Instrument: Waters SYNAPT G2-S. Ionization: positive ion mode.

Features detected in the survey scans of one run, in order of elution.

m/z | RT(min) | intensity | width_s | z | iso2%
171.111 | 0.41 | 8.9e2 | 2 | - | -
171.111 | 1.03 | 8.1e2 | 2 | 1 | -
147.009 | 1.11 | 5.2e2 | 3 | - | -
147.011 | 1.14 | 5.3e2 | 1 | - | -
268.100 | 1.46 | 6.2e2 | 2 | - | -
136.061 | 1.46 | 1.4e3 | 3 | 1 | -
377.169 | 1.46 | 1.4e3 | 3 | 1 | -
171.111 | 1.46 | 1.3e3 | 3 | - | -
479.236 | 1.46 | 1.1e3 | 3 | 1 | -
147.009 | 1.47 | 1.3e3 | 7 | - | -
532.296 | 1.47 | 6.4e2 | 3 | - | -
291.133 | 1.47 | 6.2e2 | 3 | - | -
229.047 | 1.50 | 3.0e3 | 6 | 1 | 5
355.126 | 1.50 | 6.8e2 | 5 | - | -
291.134 | 1.50 | 6.6e2 | 3 | - | -
171.111 | 1.84 | 7.2e2 | 1 | - | -
171.111 | 1.99 | 5.9e2 | 12 | - | -
171.112 | 2.48 | 5.8e2 | 3 | - | -
147.009 | 2.57 | 7.6e2 | 4 | - | -
147.009 | 2.71 | 7.2e2 | 2 | - | -
171.111 | 2.75 | 5.9e2 | 3 | - | -
147.009 | 2.90 | 5.9e2 | 3 | - | -
147.009 | 2.95 | 7.2e2 | 1 | - | -
147.009 | 3.04 | 9.5e2 | 1 | 1 | -
229.047 | 3.06 | 1.8e3 | 9 | 1 | -
147.009 | 4.35 | 9.9e2 | 10 | - | -
171.111 | 4.42 | 5.4e2 | 1 | - | -
291.133 | 4.45 | 5.2e2 | 6 | - | -
147.009 | 4.76 | 8.4e2 | 3 | - | -
291.132 | 4.92 | 7.1e2 | 3 | - | -
447.245 | 5.20 | 5.5e2 | 1 | 1 | -
291.134 | 5.31 | 8.2e2 | 8 | - | -
491.273 | 5.34 | 6.5e2 | 1 | 1 | -
229.048 | 5.40 | 2.0e3 | 17 | 1 | -
447.246 | 5.42 | 5.6e2 | 4 | 1 | 18
147.009 | 5.52 | 1.2e3 | 3 | - | -
491.270 | 5.53 | 5.6e2 | 6 | - | -
291.133 | 5.65 | 5.5e2 | 4 | - | -
147.009 | 5.66 | 5.8e2 | 2 | - | -
291.135 | 5.81 | 8.4e2 | 2 | - | -
